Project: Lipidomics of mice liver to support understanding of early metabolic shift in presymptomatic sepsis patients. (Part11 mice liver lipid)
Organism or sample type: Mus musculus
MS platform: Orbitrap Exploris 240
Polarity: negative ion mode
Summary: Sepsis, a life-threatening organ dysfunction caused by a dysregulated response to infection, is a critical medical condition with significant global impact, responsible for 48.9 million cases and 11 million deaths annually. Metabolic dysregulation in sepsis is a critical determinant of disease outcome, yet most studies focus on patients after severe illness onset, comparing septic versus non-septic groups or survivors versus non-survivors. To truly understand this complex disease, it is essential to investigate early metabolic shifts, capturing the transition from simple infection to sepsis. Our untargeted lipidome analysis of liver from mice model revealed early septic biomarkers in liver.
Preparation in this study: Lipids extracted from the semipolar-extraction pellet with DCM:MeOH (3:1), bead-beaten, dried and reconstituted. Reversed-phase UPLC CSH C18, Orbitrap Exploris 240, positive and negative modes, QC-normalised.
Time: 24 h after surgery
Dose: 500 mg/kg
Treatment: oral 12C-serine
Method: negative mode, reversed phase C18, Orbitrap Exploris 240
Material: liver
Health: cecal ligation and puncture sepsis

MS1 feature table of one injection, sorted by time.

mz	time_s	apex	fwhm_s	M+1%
879.196	469	9.0e4	6	-
814.539	470	3.7e5	8	59
878.590	470	3.1e5	11	56
852.490	470	3.1e5	9	76
745.137	470	2.5e5	7	47
873.493	470	2.3e5	8	-
834.189	470	1.4e5	7	69
859.457	470	1.3e5	11	-
568.088	470	8.0e4	7	-
893.156	470	7.9e4	6	-
860.438	470	7.8e4	12	-
881.441	470	7.1e4	7	-
883.434	471	1.5e5	10	-
828.473	471	1.4e5	12	-
943.478	471	1.3e5	10	-
886.441	471	1.2e5	10	74
1067.414	471	7.7e4	12	-
929.432	471	7.3e4	8	-
890.459	471	1.6e5	14	-
801.503	471	1.3e5	10	-
864.454	471	1.3e5	10	-
892.434	471	1.1e5	5	-
914.538	471	1.1e5	10	-
894.157	471	8.9e4	8	60
222.028	471	8.7e4	24	-
872.487	472	3.7e5	8	-
998.424	472	2.6e5	12	54
884.438	472	1.6e5	8	-
950.463	472	1.2e5	8	66
942.408	472	8.9e4	13	53
927.431	472	8.7e4	9	-
880.197	472	7.7e4	7	-
1004.440	473	2.6e5	12	52
858.452	473	2.3e5	11	-
942.470	473	1.5e5	11	-
809.505	473	9.8e4	11	-
982.445	473	9.8e4	12	67
888.438	473	8.3e4	8	-
773.533	473	3.1e5	8	37
823.482	473	2.7e5	19	-
1134.399	473	9.8e4	10	-
920.426	473	9.4e4	12	-
925.440	473	8.9e4	10	-
994.418	473	8.8e4	9	-
880.436	473	7.5e4	11	-
796.466	474	4.0e5	10	43
1066.411	474	1.6e5	12	-
997.422	474	8.1e4	10	-
891.465	474	7.6e4	13	-
1010.461	474	7.6e4	12	-
940.477	474	7.1e4	10	-
854.487	474	6.6e4	7	-
1000.434	474	6.4e4	16	-
920.476	475	1.7e5	10	58
1072.428	475	1.0e5	12	50
254.957	476	1.4e5	12	-
512.166	476	1.3e5	8	-
953.439	476	9.8e4	15	69
467.189	477	7.4e4	21	-
836.580	478	1.4e5	10	43
372.901	478	1.3e5	12	-
556.495	478	6.5e4	7	-
508.876	479	8.8e4	10	-
1062.475	479	7.0e4	13	-
1076.111	479	6.4e4	8	-
1091.105	479	2.2e5	8	-
993.201	479	1.2e5	7	84
502.859	479	8.9e4	5	-
1063.228	479	8.7e4	9	-
984.456	479	8.6e4	11	-
1078.112	479	8.1e4	8	-
294.885	479	7.9e4	9	-
1177.159	479	7.2e4	7	88
987.211	479	7.0e4	8	-
878.505	480	2.0e5	12	-
1100.134	480	1.8e5	8	81
968.484	480	1.7e5	10	-
958.229	480	1.6e5	8	33
996.199	480	1.2e5	8	72
388.098	480	1.2e5	8	-
1020.424	480	9.1e4	16	73
1014.477	480	9.0e4	11	-
968.423	480	7.6e4	12	-
835.520	480	7.6e4	12	-
1072.180	480	3.9e5	8	76
822.476	480	3.3e5	21	-
1030.455	480	3.0e5	10	48
978.231	480	2.9e5	9	78
242.943	480	2.9e5	11	-
901.494	480	2.9e5	20	-
440.889	480	1.4e5	11	-
824.483	480	1.4e5	21	-
1079.113	480	1.3e5	8	72
225.025	480	1.2e5	11	-
1025.443	480	1.1e5	11	-
1008.461	480	9.3e4	10	-
1063.125	480	9.0e4	5	82
1103.132	480	8.5e4	10	-
850.495	480	8.1e4	9	-
899.565	480	7.1e4	7	-
